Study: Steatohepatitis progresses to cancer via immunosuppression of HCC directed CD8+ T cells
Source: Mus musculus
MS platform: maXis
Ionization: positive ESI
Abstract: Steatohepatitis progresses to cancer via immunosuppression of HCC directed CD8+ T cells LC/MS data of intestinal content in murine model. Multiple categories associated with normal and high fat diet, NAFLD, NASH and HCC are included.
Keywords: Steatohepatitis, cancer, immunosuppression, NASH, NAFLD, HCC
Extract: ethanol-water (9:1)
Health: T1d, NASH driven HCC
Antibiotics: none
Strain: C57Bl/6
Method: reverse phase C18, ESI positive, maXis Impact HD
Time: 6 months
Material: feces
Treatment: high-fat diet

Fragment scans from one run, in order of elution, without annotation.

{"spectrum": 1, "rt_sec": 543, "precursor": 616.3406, "peak_list": [[95.0899, 5], [123.0788, 7], [147.1175, 11], [217.1832, 5], [221.1646, 7], [222.1580, 8], [229.1310, 6], [238.0520, 5], [263.1395, 5], [285.2608, 9], [310.0476, 5], [316.2253, 6], [316.2816, 8], [321.2329, 14], [324.0646, 6], [344.0845, 8], [405.3328, 5], [417.3610, 5], [467.5491, 8], [502.2792, 6], [513.3400, 5], [531.1550, 5], [557.2883, 7], [613.3711, 6], [613.4332, 18], [614.4565, 20], [614.5283, 9], [616.3387, 100]]}

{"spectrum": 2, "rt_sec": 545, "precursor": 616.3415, "peak_list": [[87.9038, 10], [97.0961, 12], [99.0456, 9], [115.0528, 10], [133.1046, 9], [135.1142, 11], [165.0527, 14], [173.1382, 10], [182.0594, 12], [213.1630, 10], [247.0643, 12], [279.2333, 30], [289.1650, 9], [298.1056, 13], [310.0957, 9], [337.2132, 11], [357.1231, 9], [361.2221, 9], [424.7556, 12], [437.3391, 15], [461.3601, 11], [582.3553, 13], [599.3112, 13], [613.3701, 13], [613.4307, 14], [614.0225, 13], [614.4448, 24], [616.3394, 100]]}

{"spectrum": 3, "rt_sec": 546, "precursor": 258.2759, "peak_list": [[97.0617, 7], [101.0468, 10], [137.0346, 11], [153.0007, 9], [181.0504, 8], [181.1114, 9], [190.0446, 5], [192.9468, 6], [197.1212, 14], [231.0941, 8], [240.0865, 6], [253.0690, 7], [258.2799, 100]]}

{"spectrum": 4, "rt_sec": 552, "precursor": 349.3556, "peak_list": [[119.0865, 3], [120.0858, 3], [151.0956, 11], [155.0839, 3], [165.1405, 3], [173.0963, 3], [188.1800, 4], [191.1420, 6], [199.0721, 4], [214.1283, 5], [218.1220, 5], [222.0308, 4], [222.1593, 3], [227.1887, 3], [237.1425, 3], [246.1293, 4], [251.1785, 3], [251.2284, 3], [252.2024, 4], [307.2101, 4], [320.6805, 3], [324.1556, 3], [331.1971, 3], [333.2332, 3], [336.1838, 4], [340.1830, 4], [347.3380, 9], [349.3582, 100]]}

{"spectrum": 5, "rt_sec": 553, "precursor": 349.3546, "peak_list": [[93.0572, 5], [124.1001, 9], [145.0512, 5], [151.0963, 10], [179.1482, 9], [193.1664, 4], [197.0904, 5], [216.1232, 6], [222.1007, 5], [246.9769, 5], [262.1673, 5], [265.1801, 5], [266.2836, 5], [270.1439, 5], [275.1602, 6], [304.7340, 5], [316.1688, 5], [319.3108, 6], [321.9442, 6], [322.1550, 6], [326.1830, 7], [328.7205, 6], [332.2100, 5], [333.3000, 9], [334.2235, 6], [347.1749, 8], [347.3423, 16], [349.3576, 100]]}

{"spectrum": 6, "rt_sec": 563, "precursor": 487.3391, "peak_list": [[75.9800, 8], [92.0743, 5], [113.0441, 5], [162.0576, 5], [177.1649, 5], [181.1690, 6], [189.0666, 6], [195.0043, 7], [196.1341, 7], [211.1657, 5], [239.1674, 5], [259.1370, 5], [261.2238, 5], [262.1518, 10], [267.1415, 6], [267.2027, 5], [327.2715, 6], [377.2766, 6], [384.3167, 5], [391.2408, 6], [471.3514, 8], [473.3618, 6], [484.3136, 10], [484.4146, 100], [485.1057, 5], [485.3247, 56], [485.4178, 51], [487.3456, 72]]}

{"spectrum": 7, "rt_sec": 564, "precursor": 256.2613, "peak_list": [[88.0730, 3], [116.1070, 4], [135.1188, 4], [186.1274, 5], [225.1337, 5], [253.1077, 3], [256.2591, 100]]}

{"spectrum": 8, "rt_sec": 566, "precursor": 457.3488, "peak_list": [[83.0840, 6], [109.1007, 8], [115.0378, 6], [135.0799, 8], [153.0928, 5], [166.0537, 13], [167.0605, 6], [167.1124, 7], [203.1117, 5], [222.1769, 6], [228.9795, 6], [347.2359, 8], [365.2803, 6], [391.1112, 7], [393.2457, 6], [397.2494, 6], [408.7445, 7], [409.7408, 6], [410.7758, 6], [438.3335, 6], [439.3587, 7], [441.3456, 8], [443.3553, 7], [449.3284, 6], [454.3880, 8], [455.3439, 10], [455.3736, 7], [457.3506, 100]]}

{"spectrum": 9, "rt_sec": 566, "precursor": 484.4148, "peak_list": [[99.0803, 3], [109.1006, 5], [194.1278, 3], [196.1310, 5], [208.1288, 6], [217.1849, 4], [253.1092, 3], [258.1650, 8], [259.1643, 5], [287.1999, 4], [329.2536, 4], [333.9962, 5], [334.3325, 3], [339.2911, 4], [343.3064, 4], [384.9032, 3], [422.7575, 4], [429.3311, 3], [440.7384, 3], [448.3649, 3], [463.8220, 4], [465.3649, 7], [481.3560, 8], [481.3979, 4], [482.3048, 7], [482.3999, 52], [482.4573, 4], [484.4150, 100]]}

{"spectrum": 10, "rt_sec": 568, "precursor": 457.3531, "peak_list": [[81.0713, 62], [108.0452, 46], [115.0304, 44], [115.0444, 44], [122.0248, 59], [149.0700, 43], [158.9846, 52], [166.0531, 46], [185.1262, 51], [187.1151, 62], [193.0906, 57], [215.0997, 64], [239.1583, 44], [241.1570, 49], [259.1695, 44], [278.9782, 46], [288.7321, 51], [306.1525, 46], [336.3027, 52], [345.8089, 51], [353.1984, 69], [394.3348, 62], [425.3278, 74], [425.3814, 49], [439.3486, 72], [440.4002, 79], [455.2921, 85], [455.3865, 100]]}

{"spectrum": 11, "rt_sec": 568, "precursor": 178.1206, "peak_list": [[119.0466, 14], [178.1221, 100]]}

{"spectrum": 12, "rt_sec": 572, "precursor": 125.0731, "peak_list": [[84.9491, 29], [96.0469, 26], [125.0719, 100]]}

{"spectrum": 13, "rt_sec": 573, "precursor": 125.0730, "peak_list": [[84.9598, 96], [98.0189, 39], [125.0696, 100]]}

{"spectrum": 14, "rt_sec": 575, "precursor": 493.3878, "peak_list": [[98.9832, 22], [116.9946, 12], [155.0096, 90], [171.1181, 17], [173.0209, 43], [223.1272, 11], [229.0426, 25], [243.2172, 12], [251.1924, 12], [277.0707, 11], [322.3445, 100], [323.3491, 23], [340.3587, 38], [341.2506, 11], [355.3041, 13], [420.3163, 14], [453.3367, 77], [454.3373, 12], [457.3641, 20], [473.3585, 22], [475.3692, 29], [476.3458, 26], [477.3779, 21], [478.3625, 67], [479.3689, 21], [490.3658, 19], [491.3188, 19], [491.3710, 36]]}

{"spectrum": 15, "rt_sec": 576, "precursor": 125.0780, "peak_list": [[83.0614, 42], [84.9605, 100], [96.0441, 35]]}

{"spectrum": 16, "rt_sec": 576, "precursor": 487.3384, "peak_list": [[132.9950, 10], [139.0371, 9], [161.1260, 9], [169.1007, 11], [188.0667, 12], [197.0766, 9], [206.0981, 10], [209.1360, 9], [235.0904, 10], [307.1589, 9], [309.2179, 10], [361.1248, 9], [393.2073, 11], [425.7254, 13], [432.3271, 9], [433.2671, 10], [439.3744, 9], [450.3712, 16], [467.3126, 16], [468.7327, 9], [473.3617, 9], [484.3745, 17], [484.4171, 23], [485.2419, 14], [485.2706, 18], [485.3172, 61], [485.4162, 24], [487.3318, 100]]}

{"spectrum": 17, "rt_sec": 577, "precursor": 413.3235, "peak_list": [[84.0831, 4], [110.0358, 3], [133.0321, 4], [133.1072, 4], [150.0573, 12], [153.0842, 4], [206.0849, 2], [207.2044, 3], [259.0871, 3], [263.2311, 3], [301.2225, 4], [303.2317, 4], [307.2925, 3], [313.2000, 5], [327.6764, 4], [329.2029, 4], [331.2232, 4], [355.2214, 4], [356.9697, 4], [357.2310, 3], [366.3116, 3], [367.2504, 4], [395.3317, 3], [397.1673, 3], [402.7173, 3], [405.3322, 3], [411.3481, 4], [413.3221, 100]]}

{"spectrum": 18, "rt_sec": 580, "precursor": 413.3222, "peak_list": [[120.0756, 6], [145.1008, 5], [149.0928, 5], [191.1001, 7], [191.1499, 5], [195.0210, 5], [203.1791, 5], [204.1689, 5], [225.1421, 5], [243.2161, 6], [256.1959, 5], [268.2174, 9], [272.1584, 8], [275.1508, 6], [276.1607, 6], [278.2362, 5], [289.2154, 6], [301.3017, 5], [331.2132, 15], [333.1710, 7], [350.7604, 5], [367.1887, 7], [367.2064, 8], [369.7579, 6], [379.2129, 6], [394.3255, 6], [411.2897, 10], [413.3219, 100]]}

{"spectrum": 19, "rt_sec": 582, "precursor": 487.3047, "peak_list": [[93.0706, 5], [123.1155, 6], [133.1007, 7], [149.1289, 5], [154.0589, 11], [182.0559, 7], [197.0793, 100], [198.0821, 14], [199.0735, 5], [219.0955, 7], [221.1163, 5], [231.0971, 7], [235.0952, 10], [235.1265, 6], [235.1645, 5], [237.1102, 12], [239.1116, 5], [251.1225, 14], [259.1324, 5], [263.1218, 7], [277.2125, 7], [291.2314, 8], [305.1767, 6], [469.2922, 22], [470.2833, 5], [484.3867, 9], [485.3366, 25], [487.3095, 54]]}

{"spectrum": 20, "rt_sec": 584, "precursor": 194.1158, "peak_list": [[123.1151, 5], [124.1073, 10], [133.0661, 6], [135.0430, 22], [141.0592, 6], [150.0982, 11], [167.0457, 5], [194.1152, 100]]}

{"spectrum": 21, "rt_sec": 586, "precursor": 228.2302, "peak_list": [[81.0704, 5], [83.0829, 5], [115.0208, 3], [124.1181, 5], [135.1137, 8], [148.0802, 5], [163.9382, 4], [164.0694, 6], [164.9897, 8], [189.1157, 6], [208.0442, 4], [210.2181, 4], [213.0339, 4], [228.2296, 100]]}

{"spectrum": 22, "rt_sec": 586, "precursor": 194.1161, "peak_list": [[95.0891, 6], [118.0415, 12], [123.0933, 9], [135.0420, 19], [136.0471, 11], [151.0854, 8], [152.0786, 7], [161.1317, 9], [164.0774, 9], [176.0744, 7], [178.1174, 8], [179.0213, 10], [194.1186, 100]]}

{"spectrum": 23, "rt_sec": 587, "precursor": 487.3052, "peak_list": [[81.0709, 8], [116.0748, 8], [159.1172, 7], [177.0867, 9], [191.1029, 21], [197.0788, 67], [219.0927, 7], [222.0828, 6], [229.1555, 6], [233.1150, 8], [235.0965, 7], [249.1024, 8], [251.1229, 8], [263.1273, 5], [263.1539, 8], [277.2115, 8], [290.1829, 14], [291.2287, 13], [313.1754, 6], [315.2747, 5], [361.2085, 7], [426.3369, 8], [454.3839, 6], [469.2914, 12], [484.3525, 21], [485.2678, 5], [485.3215, 100], [487.3090, 65]]}

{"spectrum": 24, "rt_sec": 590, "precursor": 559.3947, "peak_list": [[79.0558, 8], [113.0946, 9], [126.0244, 8], [133.0761, 7], [140.0690, 7], [178.9500, 8], [189.1277, 12], [262.1362, 7], [269.1063, 7], [273.1206, 20], [299.0713, 7], [299.1401, 24], [300.1487, 7], [309.1942, 9], [447.3265, 8], [458.3197, 8], [483.3959, 8], [501.3239, 10], [502.3309, 7], [504.2634, 8], [541.3843, 11], [543.4063, 7], [544.4116, 8], [556.3696, 9], [556.4568, 9], [557.3797, 100], [557.4496, 18], [559.3909, 97]]}

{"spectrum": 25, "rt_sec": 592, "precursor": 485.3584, "peak_list": [[147.0794, 4], [161.1336, 5], [173.1242, 5], [178.0592, 5], [191.1045, 11], [220.1277, 4], [290.1823, 9], [321.2682, 9], [429.3443, 4], [469.3037, 6], [482.2879, 4], [482.3875, 13], [483.3101, 16], [483.3788, 100]]}

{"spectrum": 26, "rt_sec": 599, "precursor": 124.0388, "peak_list": [[123.0508, 5], [123.0926, 5], [124.0392, 100], [124.0851, 72]]}

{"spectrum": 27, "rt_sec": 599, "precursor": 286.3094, "peak_list": [[85.1020, 8], [112.9915, 10], [121.0940, 8], [135.0782, 8], [143.9903, 9], [146.9879, 3], [176.9911, 10], [213.1334, 5], [233.1932, 5], [242.1304, 7], [243.1266, 9], [244.0678, 9], [253.1208, 13], [284.1876, 7], [284.2768, 6], [286.3057, 100]]}

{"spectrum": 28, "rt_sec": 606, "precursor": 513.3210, "peak_list": [[133.1021, 9], [142.0257, 30], [150.1325, 7], [161.0990, 8], [161.1287, 8], [163.1011, 6], [177.1596, 10], [182.0551, 10], [197.0797, 100], [209.1721, 8], [210.0809, 7], [217.0862, 8], [222.0381, 7], [263.1267, 8], [277.1314, 6], [305.7993, 7], [313.1850, 11], [317.2448, 10], [359.2274, 7], [431.2516, 7], [457.3798, 7], [497.3425, 7], [510.3920, 12], [510.4240, 20], [511.3091, 28], [511.3488, 20], [511.4305, 9], [513.3200, 65]]}

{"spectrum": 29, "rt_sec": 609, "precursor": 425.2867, "peak_list": [[83.0887, 1], [120.0829, 1], [121.1016, 1], [137.1371, 1], [163.1141, 2], [165.0894, 13], [166.0917, 2], [173.0928, 1], [174.9484, 1], [175.1082, 1], [177.0913, 1], [178.0904, 1], [183.0400, 1], [191.1025, 1], [201.0395, 1], [203.1038, 1], [204.1078, 1], [205.1203, 2], [216.1460, 1], [219.1382, 1], [231.1355, 1], [247.1858, 1], [247.2259, 1], [317.2436, 1], [331.2623, 1], [345.2792, 1], [371.2973, 1], [425.2874, 100]]}

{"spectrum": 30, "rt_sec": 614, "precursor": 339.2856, "peak_list": [[97.0674, 7], [107.0936, 9], [117.0641, 3], [149.0971, 3], [173.0878, 5], [185.0285, 4], [207.2135, 4], [256.1432, 3], [273.1872, 3], [287.1573, 4], [291.1609, 5], [291.2113, 5], [296.1551, 4], [315.2283, 4], [321.2808, 3], [325.2814, 2], [333.3790, 3], [335.1884, 3], [336.2656, 4], [337.1344, 4], [337.1848, 6], [337.2817, 25], [339.2852, 100]]}

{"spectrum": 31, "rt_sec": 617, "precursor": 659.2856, "peak_list": [[112.0893, 3], [145.0260, 3], [182.9626, 3], [186.1155, 3], [199.2312, 3], [218.1214, 5], [253.2229, 3], [291.1873, 3], [319.2374, 3], [331.1839, 3], [336.2604, 3], [336.2851, 4], [339.2845, 12], [345.2160, 12], [363.2214, 3], [379.3062, 3], [457.2921, 3], [520.3926, 3], [558.2943, 3], [584.3332, 3], [639.3055, 3], [640.4504, 3], [655.4527, 4], [656.5093, 7], [657.3809, 5], [657.4420, 6], [657.5563, 8], [659.2858, 100]]}

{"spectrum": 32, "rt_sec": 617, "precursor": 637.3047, "peak_list": [[141.0691, 1], [147.1194, 1], [239.0474, 3], [337.0211, 18], [338.0241, 2], [355.0376, 1], [393.0845, 9], [394.0831, 1], [525.1791, 11], [526.1813, 2], [528.4060, 1], [529.2826, 1], [538.5204, 1], [581.2396, 31], [582.2463, 12], [634.3972, 2], [634.4636, 2], [634.5236, 1], [635.3520, 1], [635.4166, 3], [635.4649, 2], [635.5186, 1], [637.3055, 100]]}

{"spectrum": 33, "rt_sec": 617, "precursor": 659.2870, "peak_list": [[114.8499, 3], [140.0678, 3], [161.1255, 3], [163.1134, 3], [165.0645, 2], [173.1283, 3], [217.1262, 3], [251.2101, 3], [261.2360, 3], [337.2324, 2], [339.2856, 2], [345.2047, 3], [371.2561, 2], [371.2909, 3], [462.4120, 3], [527.7845, 2], [551.3080, 2], [559.4861, 3], [583.2495, 5], [639.3077, 4], [655.3838, 3], [655.5342, 5], [656.3930, 3], [657.3619, 3], [657.4231, 4], [657.4841, 10], [657.5417, 9], [659.2855, 100]]}

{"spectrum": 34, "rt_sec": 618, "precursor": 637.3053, "peak_list": [[132.1019, 2], [147.1189, 4], [175.0142, 2], [239.0464, 3], [257.0599, 2], [337.0227, 15], [393.0854, 11], [469.0999, 2], [525.1805, 10], [526.1930, 3], [581.1724, 3], [581.2419, 39], [582.2491, 15], [634.3849, 2], [635.4255, 2], [635.5266, 2], [637.3044, 100]]}

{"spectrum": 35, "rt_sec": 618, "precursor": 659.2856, "peak_list": [[118.9028, 2], [140.0641, 2], [157.0649, 2], [217.1158, 3], [243.2116, 2], [298.2550, 2], [303.1365, 2], [308.0959, 2], [337.0182, 2], [339.2852, 11], [340.2916, 5], [345.2253, 2], [353.1724, 2], [393.0836, 3], [401.2703, 2], [402.3660, 3], [449.2469, 2], [472.3934, 2], [583.2472, 2], [633.3697, 2], [639.3182, 4], [642.3882, 2], [656.4232, 4], [656.4812, 7], [657.4499, 4], [657.5020, 4], [657.5412, 8], [659.2876, 100]]}

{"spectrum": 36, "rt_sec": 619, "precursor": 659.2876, "peak_list": [[217.1148, 3], [319.2442, 1], [339.2848, 32], [340.2889, 10], [341.2917, 3], [344.1970, 1], [369.3517, 1], [485.3713, 1], [611.4972, 2], [623.4579, 2], [639.3086, 3], [655.4315, 2], [655.5147, 1], [656.4612, 5], [657.3363, 2], [657.4117, 3], [657.4703, 9], [657.5416, 5], [659.2852, 100]]}

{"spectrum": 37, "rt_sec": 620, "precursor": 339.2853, "peak_list": [[303.2326, 1], [331.2130, 1], [337.2694, 27], [339.2861, 100]]}

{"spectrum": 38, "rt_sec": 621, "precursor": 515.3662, "peak_list": [[142.0263, 4], [191.1031, 12], [239.2363, 4], [462.2692, 6], [496.3474, 4], [497.3229, 7], [497.3625, 4], [499.3512, 4], [500.3820, 4], [512.3356, 6], [512.4612, 3], [513.3530, 85], [513.5128, 3], [515.3685, 100]]}

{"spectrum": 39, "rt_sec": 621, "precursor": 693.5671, "peak_list": [[111.0495, 2], [133.0995, 1], [165.0907, 1], [187.1079, 2], [264.2697, 2], [279.2343, 1], [331.1533, 1], [339.2836, 5], [353.2673, 2], [376.3197, 1], [379.2826, 6], [379.3189, 2], [439.2939, 1], [525.1874, 1], [525.8509, 2], [559.4784, 1], [600.4680, 2], [623.4499, 1], [637.3079, 5], [690.3021, 1], [690.4904, 5], [690.5564, 4], [690.8463, 1], [691.3438, 1], [691.4329, 4], [691.5121, 12], [691.9669, 2], [693.5654, 100]]}

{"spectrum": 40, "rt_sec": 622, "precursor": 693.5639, "peak_list": [[183.1128, 1], [187.1454, 1], [189.1190, 1], [268.3072, 1], [276.1637, 1], [279.2381, 1], [301.2101, 1], [335.1566, 1], [339.2591, 1], [340.2920, 2], [351.2819, 2], [353.2689, 1], [354.2652, 2], [365.2962, 2], [373.2741, 1], [377.2581, 1], [379.2812, 7], [381.2933, 1], [462.3426, 1], [581.2247, 2], [637.3111, 2], [659.2809, 3], [690.4286, 2], [690.4905, 4], [690.5642, 1], [691.4128, 4], [691.5120, 10], [693.5649, 100]]}

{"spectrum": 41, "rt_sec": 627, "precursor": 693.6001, "peak_list": [[351.2845, 100], [352.2902, 32], [363.2843, 9], [365.2996, 92], [366.3073, 16], [690.4406, 4]]}

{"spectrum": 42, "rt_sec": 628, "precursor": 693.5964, "peak_list": [[351.2846, 100], [352.2883, 25], [363.2841, 14], [364.2889, 5], [365.2999, 49], [366.3020, 9], [691.5001, 6]]}

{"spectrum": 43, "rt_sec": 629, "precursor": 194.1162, "peak_list": [[102.0307, 12], [135.0446, 22], [135.0930, 8], [136.0615, 7], [153.0720, 7], [190.9860, 15], [194.1153, 100]]}

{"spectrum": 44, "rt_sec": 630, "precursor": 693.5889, "peak_list": [[351.2843, 100], [352.2874, 17], [363.2861, 11], [364.2841, 4], [365.3021, 42], [366.3014, 7], [691.5233, 7]]}

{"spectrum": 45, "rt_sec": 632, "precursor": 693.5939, "peak_list": [[351.2847, 100], [352.2885, 17], [353.2846, 4], [363.2889, 11], [365.3011, 42], [366.3032, 10], [691.5176, 8]]}

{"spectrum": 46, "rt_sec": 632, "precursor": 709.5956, "peak_list": [[351.2850, 100], [352.2897, 15], [365.3002, 20], [366.2984, 6], [381.3007, 9], [706.4832, 5], [707.4583, 5], [707.5596, 4]]}

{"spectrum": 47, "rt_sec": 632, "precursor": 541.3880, "peak_list": [[87.0457, 5], [109.0997, 7], [163.0708, 7], [175.0796, 6], [183.1043, 5], [218.1628, 6], [235.1753, 6], [247.1402, 5], [262.1526, 10], [269.9729, 5], [283.2819, 6], [288.1628, 7], [299.2603, 7], [300.0686, 8], [316.1948, 8], [318.2147, 20], [320.2264, 6], [324.2646, 7], [371.0992, 7], [372.0950, 6], [483.3430, 5], [523.4156, 6], [526.3105, 5], [538.2982, 7], [538.3902, 8], [539.3288, 11], [539.3719, 48], [541.3860, 100]]}

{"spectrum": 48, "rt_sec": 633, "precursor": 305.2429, "peak_list": [[104.0597, 9], [107.0908, 15], [150.1160, 9], [151.1466, 5], [175.0966, 7], [197.1529, 6], [217.0300, 8], [232.0422, 7], [241.1917, 8], [243.9250, 4], [243.9766, 4], [282.0619, 10], [303.1779, 9], [303.2744, 8], [305.2397, 100]]}

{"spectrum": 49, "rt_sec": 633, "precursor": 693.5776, "peak_list": [[351.2852, 100], [352.2882, 22], [353.2882, 4], [363.2867, 14], [365.3002, 35], [366.3102, 8], [691.4789, 7], [691.5236, 8]]}

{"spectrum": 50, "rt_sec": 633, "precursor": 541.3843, "peak_list": [[82.0570, 2], [117.1199, 2], [189.1213, 3], [206.0524, 3], [211.0436, 3], [223.0642, 8], [224.0699, 3], [225.0400, 3], [226.0451, 4], [245.1439, 4], [262.1464, 2], [282.2790, 2], [283.2738, 3], [291.1904, 2], [299.0723, 2], [319.2309, 3], [356.0652, 3], [372.1026, 4], [373.0989, 9], [437.3589, 3], [521.3708, 3], [523.3707, 4], [527.3909, 3], [538.3462, 8], [538.4271, 3], [539.2899, 3], [539.3751, 23], [541.3859, 100]]}

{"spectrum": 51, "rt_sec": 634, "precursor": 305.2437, "peak_list": [[113.0617, 12], [124.1152, 8], [147.1172, 7], [213.2343, 6], [215.8450, 9], [232.1697, 5], [237.0180, 8], [247.2142, 8], [285.1595, 10], [303.2215, 7], [305.2421, 100]]}
